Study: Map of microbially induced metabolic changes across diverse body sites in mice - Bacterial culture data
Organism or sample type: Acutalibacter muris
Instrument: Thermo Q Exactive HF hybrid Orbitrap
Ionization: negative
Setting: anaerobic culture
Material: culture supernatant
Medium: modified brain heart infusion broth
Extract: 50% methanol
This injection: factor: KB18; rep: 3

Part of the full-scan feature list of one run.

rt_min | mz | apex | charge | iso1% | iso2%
8.07 | 290.087 | 2.5e4 | 1 | 15 | -
8.07 | 265.093 | 2.3e4 | - | - | -
8.07 | 393.186 | 1.3e4 | - | - | -
8.07 | 142.981 | 1.1e4 | - | - | -
8.08 | 440.249 | 9.9e4 | 1 | 24 | -
8.08 | 262.085 | 6.4e4 | - | - | -
8.08 | 227.103 | 4.1e4 | - | - | -
8.08 | 303.062 | 2.3e4 | - | - | -
8.08 | 293.160 | 2.3e4 | - | - | -
8.08 | 484.275 | 2.2e4 | - | - | -
8.08 | 427.218 | 1.9e4 | - | - | -
8.08 | 672.333 | 1.4e4 | 1 | 38 | -
8.08 | 208.082 | 1.4e4 | - | - | -
8.08 | 364.148 | 1.3e4 | - | - | -
8.08 | 350.134 | 1.2e4 | - | - | -
8.09 | 331.107 | 9.8e4 | - | - | -
8.09 | 250.093 | 9.5e4 | 1 | 9 | -
8.09 | 267.095 | 6.5e4 | - | - | -
8.09 | 439.218 | 3.7e4 | 1 | 17 | -
8.09 | 454.265 | 3.4e4 | 1 | 22 | -
8.09 | 360.176 | 3.2e4 | - | - | -
8.09 | 253.079 | 2.6e4 | - | - | -
8.09 | 417.234 | 1.5e4 | - | - | -
8.11 | 241.079 | 8.6e4 | - | - | -
8.11 | 306.093 | 4.8e4 | - | - | -
8.11 | 386.153 | 2.7e4 | - | - | -
8.11 | 113.007 | 1.9e4 | - | - | -
8.11 | 486.237 | 1.8e4 | - | - | -
8.11 | 356.142 | 1.7e4 | - | - | -
8.11 | 688.326 | 1.3e4 | - | - | -
8.12 | 264.109 | 1.0e5 | - | - | -
8.12 | 237.087 | 1.0e5 | 1 | 11 | -
8.12 | 447.190 | 6.4e4 | 1 | 24 | -
8.12 | 387.113 | 5.5e4 | 1 | 14 | -
8.12 | 349.160 | 3.1e4 | 1 | 13 | -
8.12 | 473.223 | 2.5e4 | 1 | 15 | -
8.12 | 508.241 | 1.7e4 | - | - | -
8.12 | 320.127 | 1.4e4 | - | - | -
8.12 | 344.108 | 1.2e4 | - | - | -
8.12 | 525.229 | 1.1e4 | - | - | -
8.13 | 293.113 | 6.8e4 | - | - | -
8.13 | 174.076 | 5.6e4 | - | - | -
8.13 | 574.253 | 2.0e4 | - | - | -
8.13 | 300.155 | 1.1e4 | - | - | -
8.15 | 326.132 | 8.0e4 | 1 | 16 | -
8.15 | 199.037 | 6.8e4 | - | - | -
8.15 | 277.085 | 5.8e4 | - | - | -
8.15 | 435.198 | 4.3e4 | - | - | -
8.15 | 360.187 | 4.0e4 | - | - | -
8.15 | 332.181 | 4.0e4 | - | - | -
8.15 | 279.097 | 3.5e4 | - | - | -
8.15 | 406.192 | 3.0e4 | 1 | 17 | -
8.15 | 242.125 | 2.4e4 | - | - | -
8.15 | 386.203 | 1.9e4 | - | - | -
8.15 | 526.213 | 1.4e4 | - | - | -
8.15 | 259.142 | 1.2e4 | - | - | -
8.16 | 312.116 | 1.1e5 | 1 | 11 | -
8.16 | 346.160 | 7.2e4 | 1 | 15 | -
8.16 | 309.108 | 4.6e4 | - | - | -
8.16 | 642.287 | 2.0e4 | - | - | -
8.16 | 275.069 | 1.7e4 | - | - | -
8.16 | 306.111 | 1.3e4 | - | - | -
8.16 | 342.127 | 1.3e4 | - | - | -
8.17 | 267.097 | 8.0e4 | 1 | 11 | -
8.17 | 640.329 | 7.8e4 | 1 | 31 | -
8.17 | 360.176 | 4.1e4 | 1 | 19 | -
8.17 | 415.181 | 1.8e4 | 1 | 19 | -
8.17 | 383.203 | 1.8e4 | - | - | -
8.17 | 343.197 | 1.5e4 | - | - | -
8.17 | 248.904 | 1.5e4 | - | - | -
8.17 | 300.191 | 1.3e4 | - | - | -
8.17 | 431.213 | 1.1e4 | - | - | -
8.17 | 252.098 | 1.1e4 | - | - | -
8.18 | 329.181 | 9.1e4 | 1 | 15 | -
8.18 | 388.171 | 6.0e4 | - | - | -
8.18 | 216.048 | 5.5e4 | - | - | -
8.18 | 144.027 | 3.9e4 | - | - | -
8.18 | 348.122 | 2.6e4 | - | - | -
8.18 | 421.181 | 2.4e4 | - | - | -
8.18 | 341.107 | 1.8e4 | - | - | -
8.18 | 292.139 | 1.7e4 | - | - | -
8.18 | 240.009 | 1.5e4 | - | - | -
8.18 | 187.996 | 1.4e4 | - | - | -
8.18 | 457.228 | 1.2e4 | - | - | -
8.18 | 189.012 | 1.1e4 | - | - | -
8.20 | 114.019 | 7.3e4 | - | - | -
8.20 | 258.069 | 6.8e4 | - | - | -
8.20 | 187.072 | 4.5e4 | - | - | -
8.20 | 277.121 | 2.7e4 | - | - | -
8.20 | 84.009 | 1.9e4 | - | - | -
8.20 | 470.260 | 1.8e4 | - | - | -
8.20 | 403.218 | 1.2e4 | - | - | -
8.20 | 327.166 | 1.2e4 | - | - | -
8.20 | 445.228 | 1.2e4 | - | - | -
8.20 | 95.025 | 1.1e4 | - | - | -
8.20 | 398.203 | 1.1e4 | - | - | -
8.21 | 355.197 | 7.7e4 | 1 | 13 | -
8.21 | 560.237 | 6.3e4 | 1 | 22 | -
8.21 | 230.113 | 4.6e4 | - | - | -
8.21 | 375.187 | 3.1e4 | - | - | -
8.21 | 575.336 | 2.7e4 | - | - | -
8.21 | 213.048 | 2.0e4 | - | - | -
8.21 | 359.192 | 1.9e4 | - | - | -
8.21 | 273.108 | 1.6e4 | - | - | -
8.21 | 343.124 | 1.2e4 | - | - | -
8.21 | 372.137 | 1.2e4 | - | - | -
8.22 | 271.090 | 9.0e4 | - | - | -
8.22 | 374.155 | 7.7e4 | 1 | 14 | -
8.22 | 256.129 | 7.3e4 | - | - | -
8.22 | 412.218 | 4.2e4 | 1 | 21 | -
8.22 | 379.170 | 3.6e4 | 1 | 16 | -
8.22 | 704.305 | 2.8e4 | 1 | 35 | -
8.22 | 182.056 | 1.9e4 | - | - | -
8.22 | 494.221 | 1.8e4 | - | - | -
8.22 | 337.150 | 1.4e4 | - | - | -
8.23 | 116.920 | 8.5e4 | - | - | -
8.23 | 594.250 | 4.2e4 | 1 | 28 | -
8.23 | 435.186 | 2.3e4 | 1 | 31 | -
8.23 | 262.085 | 1.7e4 | - | - | -
8.23 | 486.255 | 1.3e4 | - | - | -
8.23 | 389.202 | 1.3e4 | - | - | -
8.25 | 132.867 | 7.3e4 | - | - | -
8.25 | 134.865 | 3.2e4 | - | - | -
8.25 | 90.933 | 3.0e4 | - | - | -
8.25 | 189.931 | 2.1e4 | - | - | -
8.25 | 498.255 | 1.7e4 | - | - | -
8.25 | 248.959 | 1.6e4 | - | - | -
8.25 | 362.874 | 1.6e4 | - | - | -
8.26 | 302.134 | 8.5e4 | 1 | 11 | -
8.26 | 388.171 | 3.5e4 | - | - | -
8.26 | 502.773 | 2.2e4 | 2 | 48 | -
8.26 | 740.321 | 1.4e4 | 1 | 31 | -
8.26 | 224.076 | 1.3e4 | - | - | -
8.27 | 323.027 | 7.1e4 | - | - | -
8.27 | 332.145 | 5.5e4 | 1 | 14 | -
8.27 | 331.161 | 4.0e4 | - | - | -
8.27 | 171.077 | 3.3e4 | - | - | -
8.27 | 477.281 | 3.2e4 | - | - | -
8.27 | 420.197 | 1.9e4 | - | - | -
8.27 | 312.116 | 1.5e4 | - | - | -
8.27 | 456.244 | 1.3e4 | - | - | -
8.28 | 146.923 | 6.1e4 | - | - | -
8.28 | 102.948 | 6.0e4 | - | - | -
8.28 | 134.864 | 3.7e4 | - | - | -
8.28 | 569.291 | 3.5e4 | - | - | -
8.28 | 258.914 | 3.2e4 | - | - | -
8.28 | 232.931 | 2.4e4 | - | - | -
8.28 | 167.996 | 1.2e4 | - | - | -
8.28 | 145.941 | 1.2e4 | - | - | -
8.30 | 263.069 | 2.5e4 | - | - | -
8.30 | 511.265 | 2.4e4 | - | - | -
8.30 | 573.265 | 1.3e4 | - | - | -
8.31 | 559.271 | 9.1e4 | - | - | -
8.31 | 406.181 | 3.1e4 | - | - | -
8.31 | 318.129 | 1.3e4 | - | - | -
8.31 | 399.271 | 1.2e4 | - | - | -
8.32 | 290.134 | 9.7e4 | - | - | -
8.32 | 245.970 | 8.8e4 | - | - | -
8.32 | 301.150 | 7.4e4 | - | - | -
8.32 | 245.042 | 5.9e4 | - | - | -
8.32 | 514.249 | 4.6e4 | - | - | -
8.32 | 236.014 | 4.5e4 | - | - | -
8.32 | 560.255 | 4.0e4 | - | - | -
8.32 | 484.239 | 3.9e4 | 1 | 23 | -
8.32 | 165.018 | 3.2e4 | - | - | -
8.32 | 380.228 | 2.9e4 | 1 | 20 | -
8.32 | 171.910 | 2.6e4 | - | - | -
8.32 | 309.108 | 2.1e4 | - | - | -
8.32 | 259.129 | 2.0e4 | - | - | -
8.32 | 445.192 | 1.9e4 | - | - | -
8.32 | 405.197 | 1.8e4 | - | - | -
8.32 | 417.197 | 1.8e4 | - | - | -
8.32 | 61.988 | 1.6e4 | - | - | -
8.32 | 296.064 | 1.6e4 | - | - | -
8.32 | 500.234 | 1.6e4 | - | - | -
8.32 | 470.223 | 1.5e4 | - | - | -
8.32 | 101.072 | 1.5e4 | - | - | -
8.32 | 407.165 | 1.4e4 | - | - | -
8.32 | 196.900 | 1.3e4 | - | - | -
8.32 | 361.171 | 1.2e4 | - | - | -
8.32 | 340.197 | 1.2e4 | - | - | -
8.33 | 543.276 | 9.6e4 | 1 | 24 | -
8.33 | 685.315 | 8.9e4 | 2 | 72 | -
8.33 | 475.202 | 8.7e4 | - | - | -
8.33 | 360.139 | 5.9e4 | - | - | -
8.33 | 373.171 | 5.0e4 | 1 | 17 | -
8.33 | 244.986 | 4.7e4 | - | - | -
8.33 | 463.148 | 4.5e4 | - | - | -
8.33 | 502.213 | 3.8e4 | 1 | 23 | -
8.33 | 88.040 | 3.0e4 | - | - | -
8.33 | 188.103 | 2.8e4 | - | - | -
8.33 | 716.344 | 2.5e4 | - | - | -
8.33 | 371.192 | 2.4e4 | - | - | -
8.33 | 299.134 | 1.7e4 | - | - | -
8.33 | 501.229 | 1.5e4 | - | - | -
8.33 | 663.299 | 1.5e4 | - | - | -
8.33 | 387.113 | 1.4e4 | - | - | -
8.33 | 295.092 | 1.3e4 | - | - | -
8.33 | 458.223 | 1.2e4 | - | - | -
8.33 | 365.155 | 1.2e4 | - | - | -
8.33 | 405.249 | 1.1e4 | - | - | -
8.35 | 102.948 | 6.8e4 | - | - | -
8.35 | 187.941 | 4.7e4 | - | - | -
8.35 | 213.048 | 4.4e4 | - | - | -
8.35 | 202.082 | 3.7e4 | - | - | -
8.35 | 287.135 | 3.2e4 | - | - | -
8.35 | 431.176 | 3.1e4 | - | - | -
8.35 | 229.082 | 2.1e4 | - | - | -
8.36 | 371.264 | 6.1e4 | 1 | 19 | -
8.36 | 428.213 | 5.1e4 | - | - | -
8.36 | 604.244 | 5.0e4 | - | - | -
8.36 | 100.926 | 3.8e4 | - | - | -
8.36 | 413.163 | 1.8e4 | - | - | -
8.36 | 444.208 | 1.1e4 | - | - | -
8.36 | 457.192 | 1.1e4 | - | - | -
8.37 | 546.732 | 6.9e4 | - | - | -
8.37 | 613.263 | 4.1e4 | 1 | 24 | -
8.37 | 573.250 | 3.3e4 | - | - | -
8.37 | 628.307 | 3.0e4 | 1 | 39 | -
8.37 | 157.011 | 2.0e4 | - | - | -
8.37 | 572.266 | 1.3e4 | - | - | -
8.38 | 304.032 | 1.0e5 | - | - | -
8.38 | 174.088 | 8.4e4 | - | - | -
8.38 | 131.082 | 3.6e4 | - | - | -
8.38 | 547.224 | 2.6e4 | - | - | -
8.38 | 385.255 | 2.2e4 | - | - | -
8.38 | 252.145 | 1.5e4 | - | - | -
8.38 | 463.265 | 1.3e4 | - | - | -
8.40 | 284.135 | 1.0e5 | - | - | -
8.40 | 131.046 | 8.9e4 | - | - | -
8.40 | 243.059 | 5.9e4 | - | - | -
8.40 | 232.093 | 4.7e4 | - | - | -
8.40 | 145.098 | 2.4e4 | - | - | -
8.40 | 290.134 | 2.3e4 | - | - | -
8.40 | 335.132 | 1.9e4 | - | - | -
8.40 | 288.119 | 1.9e4 | - | - | -
8.40 | 102.937 | 1.6e4 | - | - | -
8.41 | 117.919 | 6.9e4 | - | - | -
8.41 | 660.308 | 3.9e4 | 1 | 25 | -
8.41 | 566.748 | 3.2e4 | 2 | 51 | -
8.41 | 346.054 | 3.1e4 | - | - | -
8.41 | 327.166 | 2.6e4 | - | - | -
8.41 | 273.069 | 2.4e4 | - | - | -
8.41 | 175.957 | 1.4e4 | - | - | -
8.41 | 532.223 | 1.2e4 | - | - | -
8.41 | 519.239 | 1.1e4 | - | - | -
8.42 | 461.187 | 5.1e4 | 1 | 20 | -
8.42 | 586.282 | 4.1e4 | 1 | 28 | -
8.42 | 559.268 | 2.9e4 | - | - | -
8.42 | 318.129 | 2.5e4 | - | - | -
8.42 | 456.208 | 2.0e4 | - | - | -
8.42 | 117.924 | 1.8e4 | - | - | -
8.42 | 511.322 | 1.8e4 | - | - | -
8.42 | 389.221 | 1.2e4 | - | - | -
8.42 | 429.197 | 1.1e4 | - | - | -
8.43 | 550.213 | 1.1e5 | 1 | 26 | -
8.43 | 746.352 | 9.0e4 | 1 | 36 | -
8.43 | 332.145 | 6.8e4 | - | - | -
8.43 | 276.119 | 2.9e4 | - | - | -
8.43 | 171.006 | 2.8e4 | - | - | -
8.43 | 146.927 | 1.3e4 | - | - | -
8.43 | 296.085 | 1.3e4 | - | - | -
8.43 | 465.208 | 1.2e4 | - | - | -
8.45 | 366.213 | 1.2e5 | 1 | 16 | -
8.45 | 210.087 | 1.0e5 | - | - | -
8.45 | 357.249 | 9.1e4 | 1 | 18 | -
8.45 | 203.066 | 8.1e4 | - | - | -
8.45 | 403.181 | 7.4e4 | 1 | 18 | -
8.45 | 503.159 | 4.1e4 | 1 | 20 | -
8.45 | 301.129 | 3.0e4 | - | - | -
8.45 | 676.303 | 2.7e4 | - | - | -
8.45 | 419.176 | 1.2e4 | - | - | -
8.45 | 557.310 | 1.1e4 | - | - | -
8.46 | 393.151 | 1.2e5 | - | - | -
8.46 | 549.165 | 9.9e4 | 1 | 22 | -
8.46 | 464.122 | 6.3e4 | - | - | -
8.46 | 260.087 | 5.3e4 | - | - | -
8.46 | 432.184 | 3.7e4 | - | - | -
8.46 | 722.297 | 3.1e4 | - | - | -
8.46 | 435.234 | 2.9e4 | - | - | -
8.46 | 365.194 | 2.8e4 | - | - | -
8.46 | 488.197 | 2.2e4 | 1 | 19 | -
8.46 | 100.914 | 1.9e4 | - | - | -
8.46 | 306.129 | 1.3e4 | - | - | -
8.47 | 246.108 | 9.3e4 | - | - | -
8.47 | 487.213 | 7.1e4 | - | - | -
8.47 | 433.192 | 3.2e4 | - | - | -
8.47 | 373.171 | 2.9e4 | - | - | -
8.47 | 100.952 | 1.3e4 | - | - | -
8.47 | 401.213 | 1.3e4 | - | - | -
8.47 | 414.270 | 1.3e4 | - | - | -
8.47 | 454.301 | 1.2e4 | - | - | -
8.47 | 115.944 | 1.2e4 | - | - | -
8.48 | 547.224 | 5.0e4 | 2 | 62 | -
8.48 | 367.070 | 4.9e4 | - | - | -
8.48 | 346.124 | 4.0e4 | - | - | -
8.48 | 320.171 | 3.5e4 | - | - | -
8.48 | 460.203 | 2.6e4 | - | - | -
8.48 | 385.171 | 2.6e4 | - | - | -
8.48 | 526.249 | 2.5e4 | 1 | 25 | -
8.48 | 145.926 | 1.4e4 | - | - | -
8.48 | 268.142 | 1.3e4 | - | - | -
8.50 | 338.182 | 9.1e4 | 1 | 13 | -
8.50 | 368.192 | 4.4e4 | - | - | -
8.50 | 414.197 | 4.3e4 | - | - | -
8.50 | 100.926 | 3.2e4 | - | - | -
8.50 | 357.176 | 2.6e4 | - | - | -
8.50 | 132.867 | 2.3e4 | - | - | -
8.50 | 587.265 | 2.1e4 | - | - | -
8.50 | 357.224 | 2.0e4 | - | - | -
8.50 | 544.224 | 1.7e4 | - | - | -
8.51 | 259.103 | 9.5e4 | - | - | -
8.51 | 219.061 | 9.1e4 | - | - | -
8.51 | 395.203 | 8.6e4 | - | - | -
8.51 | 373.207 | 6.7e4 | - | - | -
8.51 | 311.036 | 3.9e4 | - | - | -
8.51 | 185.056 | 2.6e4 | - | - | -
8.51 | 262.103 | 2.1e4 | - | - | -
8.51 | 235.075 | 2.0e4 | - | - | -
8.51 | 273.119 | 1.7e4 | - | - | -
8.51 | 341.145 | 1.7e4 | - | - | -
8.51 | 304.113 | 1.6e4 | - | - | -
8.51 | 691.231 | 1.5e4 | - | - | -
8.51 | 543.239 | 1.1e4 | - | - | -
8.52 | 88.040 | 9.3e4 | - | - | -
8.52 | 358.106 | 9.2e4 | - | - | -
8.52 | 218.077 | 6.1e4 | - | - | -
8.52 | 329.218 | 5.6e4 | 1 | 17 | -
8.52 | 343.233 | 3.6e4 | - | - | -
8.52 | 433.155 | 2.7e4 | - | - | -
8.52 | 119.924 | 2.0e4 | - | - | -
8.52 | 294.157 | 1.8e4 | - | - | -
8.52 | 115.003 | 1.6e4 | - | - | -
8.52 | 200.017 | 1.6e4 | - | - | -
8.52 | 329.145 | 1.4e4 | - | - | -
8.52 | 400.182 | 1.1e4 | - | - | -
8.52 | 486.291 | 1.1e4 | - | - | -
8.54 | 229.011 | 7.6e4 | - | - | -
8.54 | 396.187 | 4.3e4 | - | - | -
8.54 | 285.101 | 2.9e4 | - | - | -
8.54 | 429.197 | 2.7e4 | - | - | -
8.54 | 135.894 | 2.1e4 | - | - | -
8.54 | 594.250 | 2.0e4 | - | - | -
8.54 | 387.234 | 1.8e4 | - | - | -
8.54 | 336.166 | 1.3e4 | - | - | -
8.54 | 382.171 | 1.2e4 | - | - | -
8.55 | 257.124 | 7.3e4 | 1 | 9 | -
8.55 | 117.928 | 6.9e4 | - | - | -
8.55 | 136.891 | 6.1e4 | - | - | -
8.55 | 559.234 | 5.3e4 | 1 | 24 | -
8.55 | 324.166 | 5.0e4 | - | - | -
8.55 | 78.959 | 4.0e4 | - | - | -
8.55 | 171.910 | 3.4e4 | - | - | -
8.55 | 290.098 | 3.3e4 | - | - | -
8.55 | 258.108 | 3.2e4 | - | - | -
8.55 | 238.993 | 2.6e4 | - | - | -
8.55 | 543.687 | 2.1e4 | 2 | 50 | -
8.55 | 343.208 | 2.1e4 | - | - | -
8.55 | 346.054 | 1.8e4 | - | - | -
8.55 | 453.208 | 1.4e4 | - | - | -
8.55 | 430.228 | 1.4e4 | - | - | -
8.56 | 371.155 | 9.4e4 | - | - | -
8.56 | 260.087 | 9.1e4 | - | - | -
8.56 | 222.048 | 4.4e4 | - | - | -
8.56 | 415.229 | 2.4e4 | - | - | -
8.56 | 309.004 | 1.7e4 | - | - | -
8.56 | 353.054 | 1.6e4 | - | - | -
8.56 | 236.022 | 1.5e4 | - | - | -
8.57 | 673.266 | 1.0e5 | 1 | 27 | -
8.57 | 359.228 | 8.1e4 | 1 | 15 | -
8.57 | 575.229 | 6.8e4 | 1 | 22 | -
8.57 | 253.986 | 5.8e4 | - | - | -
8.57 | 420.233 | 4.5e4 | 1 | 23 | -
8.57 | 423.161 | 3.8e4 | 2 | 36 | -
8.57 | 688.349 | 3.4e4 | - | - | -
8.57 | 191.986 | 2.9e4 | - | - | -
8.57 | 310.150 | 2.8e4 | - | - | -
8.57 | 333.140 | 2.5e4 | - | - | -
8.57 | 155.058 | 2.4e4 | - | - | -
8.57 | 209.997 | 2.3e4 | - | - | -
8.57 | 93.045 | 2.3e4 | - | - | -
8.57 | 215.066 | 2.2e4 | - | - | -
8.57 | 373.218 | 2.1e4 | - | - | -
8.57 | 381.187 | 1.4e4 | - | - | -
8.57 | 110.072 | 1.3e4 | - | - | -
8.58 | 276.137 | 6.9e4 | - | - | -
8.58 | 203.928 | 5.9e4 | 1 | 9 | -
8.58 | 114.949 | 5.7e4 | - | - | -
8.58 | 257.064 | 4.3e4 | - | - | -
8.58 | 373.190 | 3.3e4 | - | - | -
8.58 | 200.933 | 2.8e4 | - | - | -
8.58 | 369.196 | 2.8e4 | - | - | -
8.58 | 159.938 | 2.4e4 | - | - | -
8.58 | 451.229 | 1.9e4 | - | - | -
8.58 | 100.914 | 1.8e4 | - | - | -
8.58 | 174.933 | 1.8e4 | - | - | -
8.58 | 248.904 | 1.8e4 | - | - | -
8.58 | 698.308 | 1.5e4 | - | - | -
8.58 | 289.114 | 1.5e4 | - | - | -
8.58 | 156.944 | 1.2e4 | - | - | -
